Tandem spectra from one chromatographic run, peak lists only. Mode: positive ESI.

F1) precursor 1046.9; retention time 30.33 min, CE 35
932.7|32 974.3|38 1008.0|30 1011.0|36 1017.0|34 1018.7|35 1020.7|30 1024.0|34 1025.1|45 1026.9|35 1028.0|58 1028.9|100 1029.8|98 1033.9|59

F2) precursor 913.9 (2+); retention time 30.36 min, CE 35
447.3|18 702.2|52 704.2|21 791.5|16 798.9|30 800.0|29 809.4|30 876.8|25 877.8|19 892.9|20 895.2|65 896.2|100 897.3|25 1000.5|23

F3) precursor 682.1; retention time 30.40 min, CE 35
454.2|7 470.3|7 471.2|14 546.2|7 567.6|28 635.6|9 637.6|9 643.9|8 645.7|17 646.6|6 661.5|8 662.4|10 663.9|100 665.0|25

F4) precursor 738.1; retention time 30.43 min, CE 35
316.0|40 443.1|25 527.2|47 529.1|74 624.1|34 691.9|23 701.8|22 702.9|16 704.0|35 706.1|16 718.0|17 719.4|65 720.1|77 721.1|100

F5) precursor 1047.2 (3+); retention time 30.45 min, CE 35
932.8|14 991.9|17 1026.8|12 1028.7|30 1029.6|29 1192.4|11 1196.4|15 1209.7|20 1210.6|12 1212.1|61 1213.1|16 1214.9|36 1215.7|100 1216.4|17

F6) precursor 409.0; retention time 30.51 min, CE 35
232.0|21 286.0|12 315.0|11 318.1|19 320.0|17 323.0|34 363.2|18 365.1|18 373.0|18 389.0|13 390.3|68 391.1|100 392.1|31 409.0|10

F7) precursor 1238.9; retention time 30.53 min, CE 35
1192.4|23 1195.9|29 1197.3|34 1201.4|15 1203.3|22 1206.2|20 1209.5|26 1210.5|30 1212.2|25 1213.0|15 1213.7|17 1215.8|100 1220.3|35 1222.4|76

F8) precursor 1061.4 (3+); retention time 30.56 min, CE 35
758.4|9 924.8|13 947.0|18 996.5|49 997.5|33 1024.8|20 1039.9|18 1042.6|29 1043.6|23 1195.8|15 1213.5|12 1232.7|16 1236.2|100 1236.9|14

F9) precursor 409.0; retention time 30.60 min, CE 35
231.9|21 266.1|14 314.9|13 318.0|15 320.1|16 322.6|10 323.2|23 363.1|10 365.1|11 367.4|10 373.1|11 390.3|53 391.1|100 392.1|20

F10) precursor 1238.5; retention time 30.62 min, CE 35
1166.0|12 1183.1|15 1184.1|12 1200.0|12 1201.1|12 1202.0|21 1203.0|12 1209.2|16 1211.9|30 1213.0|11 1215.5|100 1218.9|12 1220.2|27 1222.3|23

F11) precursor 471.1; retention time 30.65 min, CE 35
176.0|8 178.2|23 260.1|11 278.1|14 357.0|19 377.0|13 425.1|17 426.0|9 426.9|8 435.1|23 451.1|15 452.2|23 453.1|100 454.0|79

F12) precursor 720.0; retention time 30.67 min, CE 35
493.1|18 543.1|11 593.8|7 606.0|16 611.2|19 662.2|12 673.9|10 675.2|7 683.8|17 686.1|31 700.1|11 701.2|22 702.1|42 703.1|100

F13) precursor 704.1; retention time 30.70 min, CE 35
260.0|9 332.0|11 334.2|17 493.1|61 495.1|61 527.1|41 543.1|100 544.3|10 569.1|21 597.2|12 645.1|18 667.8|10 685.9|39 687.1|59

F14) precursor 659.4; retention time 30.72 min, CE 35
366.2|7 372.1|19 401.4|100 516.5|6 545.0|17 564.8|7 597.5|9 613.1|7 615.1|11 622.8|13 638.9|6 640.0|9 641.1|69 642.0|13

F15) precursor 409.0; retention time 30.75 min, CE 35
232.1|17 286.2|11 315.0|15 317.9|19 320.1|16 322.9|30 363.0|13 365.0|14 367.3|19 373.0|10 390.2|43 391.0|100 392.0|28 409.0|10

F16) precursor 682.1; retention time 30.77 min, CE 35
454.1|19 470.9|29 525.3|11 567.9|20 619.2|9 636.0|9 637.7|10 638.5|9 644.1|10 645.7|19 662.0|12 663.2|27 664.0|100 665.1|52

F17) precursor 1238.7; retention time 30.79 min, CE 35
1196.0|31 1198.0|25 1201.8|28 1203.2|29 1205.6|25 1207.4|19 1208.7|22 1209.6|23 1211.9|22 1215.7|73 1217.1|23 1219.0|63 1220.4|22 1222.7|100

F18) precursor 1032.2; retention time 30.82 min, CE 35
918.3|21 985.1|22 996.2|33 999.9|25 1005.5|23 1009.0|24 1010.6|46 1011.8|43 1012.9|33 1014.1|65 1015.2|100 1017.4|81 1018.2|33 1019.4|25

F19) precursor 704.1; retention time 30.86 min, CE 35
233.9|13 332.1|16 334.2|14 493.1|76 495.1|46 515.1|9 527.0|41 543.2|100 544.1|11 569.1|12 597.1|11 645.0|17 685.9|48 687.2|42

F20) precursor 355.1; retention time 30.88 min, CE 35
267.0|100 284.9|13 311.0|4 336.2|6 337.0|32

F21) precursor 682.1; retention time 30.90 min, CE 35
453.5|11 454.1|10 471.2|34 505.2|7 567.9|31 636.0|10 638.2|9 644.0|8 645.9|21 648.0|7 662.0|13 663.3|39 664.0|100 665.0|50

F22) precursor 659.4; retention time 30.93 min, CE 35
372.0|14 401.3|74 523.0|10 545.0|55 566.0|14 573.0|12 599.1|15 612.8|14 615.2|26 623.1|33 638.9|26 640.8|100 641.5|67 642.3|13

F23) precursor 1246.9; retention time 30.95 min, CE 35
1187.1|36 1188.4|27 1216.9|47 1218.3|35 1220.7|45 1223.8|100 1224.4|41 1225.7|43 1226.7|37 1227.5|40 1228.5|32 1229.3|32 1230.6|42 1232.1|38

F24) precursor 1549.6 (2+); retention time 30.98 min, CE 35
1454.4|34 1482.7|58 1490.6|34 1511.4|39 1513.6|36 1516.5|40 1520.6|75 1521.3|59 1523.3|45 1525.4|59 1529.7|51 1531.8|100 1534.5|37 1972.4|31

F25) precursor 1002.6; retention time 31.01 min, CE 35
584.4|7 683.4|9 764.3|16 778.4|6 782.4|33 796.3|21 800.5|40 814.4|22 877.4|34 878.4|7 895.4|65 913.4|100 966.5|6 984.6|19

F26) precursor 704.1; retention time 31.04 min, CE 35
332.0|22 334.2|13 493.1|85 495.2|55 527.1|33 543.1|100 569.2|12 589.8|13 597.2|10 645.1|11 668.0|9 685.3|19 686.1|34 687.1|42

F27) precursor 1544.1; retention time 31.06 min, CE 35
1482.4|31 1487.1|50 1490.8|42 1498.8|35 1500.1|32 1503.2|100 1505.8|30 1506.9|61 1507.6|82 1510.4|58 1515.4|55 1522.0|29 1524.3|55 1526.7|30

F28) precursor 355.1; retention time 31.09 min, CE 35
267.0|100 284.9|13 336.4|12 337.1|32 339.0|5 354.8|4

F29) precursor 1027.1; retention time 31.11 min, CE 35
891.1|16 934.7|23 937.5|20 938.6|24 955.7|30 978.7|22 982.6|76 984.9|27 990.5|23 1003.1|19 1004.6|30 1008.2|75 1008.9|100 1010.4|25

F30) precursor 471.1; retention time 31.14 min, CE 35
178.0|16 260.1|11 278.2|11 357.1|17 377.0|13 425.0|14 427.1|11 433.0|7 435.1|15 442.2|15 450.9|9 452.2|34 453.0|100 454.1|76

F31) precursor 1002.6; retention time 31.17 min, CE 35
683.3|14 749.3|11 764.4|27 782.4|54 796.4|31 800.4|52 814.4|32 877.4|51 887.7|14 895.4|96 913.0|27 913.6|100 965.9|11 984.5|52

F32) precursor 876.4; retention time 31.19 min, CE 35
390.3|6 413.1|9 526.2|9 542.0|5 556.1|6 632.5|45 655.2|12 761.9|14 829.7|8 839.9|17 855.6|7 856.6|7 857.9|47 858.6|100

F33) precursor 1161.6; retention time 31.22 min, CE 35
454.3|18 599.2|18 632.5|27 698.2|55 712.2|23 772.4|24 811.3|21 841.4|36 859.4|28 876.7|21 1046.6|100 1142.6|20 1143.5|56 1144.5|90

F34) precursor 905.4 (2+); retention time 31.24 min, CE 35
447.3|7 648.4|7 705.3|21 790.9|9 791.9|14 792.5|34 793.5|11 869.0|11 887.4|100 888.4|15 1000.4|15 1018.5|9 1019.7|7 1087.6|6

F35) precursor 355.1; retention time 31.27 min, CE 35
267.0|100 284.8|12 336.4|7 337.0|30 339.1|4

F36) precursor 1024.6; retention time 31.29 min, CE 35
907.6|58 909.9|36 935.6|30 953.7|100 968.5|10 978.8|11 980.6|71 982.3|12 987.8|19 988.8|20 996.7|12 1006.0|68 1006.7|88 1007.6|13

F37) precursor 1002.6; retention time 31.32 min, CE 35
764.3|22 782.4|32 796.4|20 800.5|35 814.4|24 877.5|42 888.0|13 895.4|60 896.5|9 912.9|13 913.6|100 983.3|9 984.0|20 984.6|27

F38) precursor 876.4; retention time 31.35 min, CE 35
390.1|10 526.2|10 632.4|23 655.2|8 761.8|33 812.8|5 816.1|5 829.5|7 830.6|5 840.0|30 840.9|5 855.7|9 857.7|42 858.5|100

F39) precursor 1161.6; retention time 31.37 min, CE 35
390.3|26 698.3|33 811.1|43 841.3|30 859.4|28 876.7|30 940.2|29 958.7|23 1046.4|49 1125.5|46 1126.6|21 1128.2|20 1143.6|85 1144.5|100

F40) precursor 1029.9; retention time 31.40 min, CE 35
817.0|23 915.8|28 992.4|18 993.3|19 996.2|22 1001.3|23 1003.3|25 1005.5|43 1008.6|36 1009.7|19 1010.5|61 1011.6|100 1012.6|33 1017.7|33

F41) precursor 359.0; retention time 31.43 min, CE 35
201.1|5 229.1|5 265.0|7 270.0|11 313.2|4 315.1|11 317.7|5 323.1|7 330.9|8 338.9|8 340.2|21 341.1|100 342.1|7 358.7|10

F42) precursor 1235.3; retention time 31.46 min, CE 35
1192.7|28 1195.9|30 1200.2|23 1203.5|44 1205.5|35 1206.4|29 1207.1|33 1209.0|74 1209.8|59 1210.8|25 1212.3|81 1212.9|100 1217.5|31 1219.5|23

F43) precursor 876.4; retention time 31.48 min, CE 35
390.3|12 413.2|7 632.6|19 741.3|5 757.5|5 762.0|17 779.4|5 830.3|5 837.9|8 840.0|16 844.1|4 856.2|8 857.6|39 858.4|100

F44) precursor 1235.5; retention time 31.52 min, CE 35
1178.9|19 1197.5|33 1198.1|19 1200.1|24 1201.1|23 1203.0|23 1203.9|19 1206.0|65 1207.0|20 1208.9|46 1212.4|100 1215.1|22 1217.3|27 1219.3|30

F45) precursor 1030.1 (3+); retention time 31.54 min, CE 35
994.2|83 1008.1|82 1011.0|53 1011.8|64 1167.1|58 1189.2|68 1190.0|59 1191.9|76 1197.9|85 1198.8|59 1202.8|84 1210.2|67 1215.5|100 1216.2|67

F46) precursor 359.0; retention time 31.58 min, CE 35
270.0|7 303.1|4 315.1|5 338.9|4 340.9|100 342.0|6 358.7|11

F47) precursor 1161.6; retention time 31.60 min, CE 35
454.4|26 698.2|33 840.7|29 975.5|34 1044.7|64 1046.8|86 1067.9|41 1122.7|44 1139.3|62 1140.4|61 1141.0|35 1143.0|100 1143.7|98 1144.6|60

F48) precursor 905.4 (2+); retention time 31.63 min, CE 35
705.4|18 774.8|11 790.9|40 792.5|41 811.9|12 858.5|12 861.2|12 866.7|10 868.8|29 869.7|13 884.9|22 886.6|66 887.4|100 888.3|22

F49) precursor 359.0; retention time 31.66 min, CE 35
270.1|6 315.0|7 326.9|4 339.0|8 340.3|13 341.0|100 342.1|5 359.1|5

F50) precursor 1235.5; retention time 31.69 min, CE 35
1143.8|15 1187.5|19 1188.3|19 1190.9|25 1193.8|18 1199.2|13 1202.5|15 1209.2|54 1212.1|100 1212.9|63 1215.1|20 1216.1|28 1217.2|17 1219.8|18

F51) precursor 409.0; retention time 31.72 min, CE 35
232.0|10 264.9|19 266.0|100 318.1|7 320.0|18 323.1|12 355.0|86 365.0|8 367.2|7 373.1|7 389.1|7 390.2|34 391.0|67 392.1|9

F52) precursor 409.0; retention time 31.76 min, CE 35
232.0|15 265.0|19 265.9|85 314.9|8 320.1|18 322.9|10 355.0|100 362.8|6 365.1|8 367.2|9 373.0|8 390.2|27 391.0|86 392.1|9

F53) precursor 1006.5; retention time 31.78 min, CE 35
389.3|14 488.3|17 656.3|42 670.2|11 674.3|14 688.4|12 725.3|19 803.4|10 820.4|100 838.3|54 856.5|26 874.1|18 988.4|11 989.3|17

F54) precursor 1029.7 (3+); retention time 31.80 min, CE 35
897.4|10 914.7|10 915.5|5 940.9|6 985.2|6 992.8|8 993.9|6 999.6|5 1011.4|30 1012.5|100 1014.8|6 1184.3|6 1203.9|5 1438.9|5

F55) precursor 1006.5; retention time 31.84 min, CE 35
389.2|14 488.2|11 557.2|13 656.3|42 670.4|18 674.5|8 688.4|10 725.4|13 820.4|100 838.4|44 856.4|22 874.6|8 988.1|15 989.4|9

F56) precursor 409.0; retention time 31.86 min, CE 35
232.0|13 265.0|18 265.9|100 314.8|6 320.0|20 323.1|10 355.0|97 365.0|11 367.2|7 373.1|9 389.0|9 390.1|31 391.0|72 391.9|10

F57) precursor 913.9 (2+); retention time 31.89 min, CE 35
704.4|33 722.4|26 791.5|61 799.8|25 809.4|58 838.7|22 847.3|27 878.0|19 887.3|42 895.8|100 896.6|86 1000.4|58 1001.5|21 1018.5|30

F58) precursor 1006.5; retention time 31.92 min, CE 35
389.4|8 488.2|8 557.2|16 656.3|41 670.2|13 674.5|10 688.4|9 725.2|15 803.4|7 820.4|100 838.3|40 856.5|19 970.1|9 988.2|13

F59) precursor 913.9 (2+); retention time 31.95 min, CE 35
704.3|18 722.4|19 791.4|39 798.9|19 800.1|19 809.1|19 809.7|36 867.3|17 877.2|30 887.2|20 895.4|61 896.1|100 1000.5|25 1018.3|14

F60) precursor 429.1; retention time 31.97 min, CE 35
315.0|6 334.9|12 341.0|100 358.7|10 384.1|6 385.0|15 387.8|6 393.0|10 401.1|8 409.1|8 410.3|42 411.0|73 412.1|11 429.0|7

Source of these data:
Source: Homo sapiens
MS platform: Thermo LTQ XL
Fraction: gel slice 13
Method: gel loaded with 175ug_Peptide
Treatment: exercise on treadmill
Material: sweat
This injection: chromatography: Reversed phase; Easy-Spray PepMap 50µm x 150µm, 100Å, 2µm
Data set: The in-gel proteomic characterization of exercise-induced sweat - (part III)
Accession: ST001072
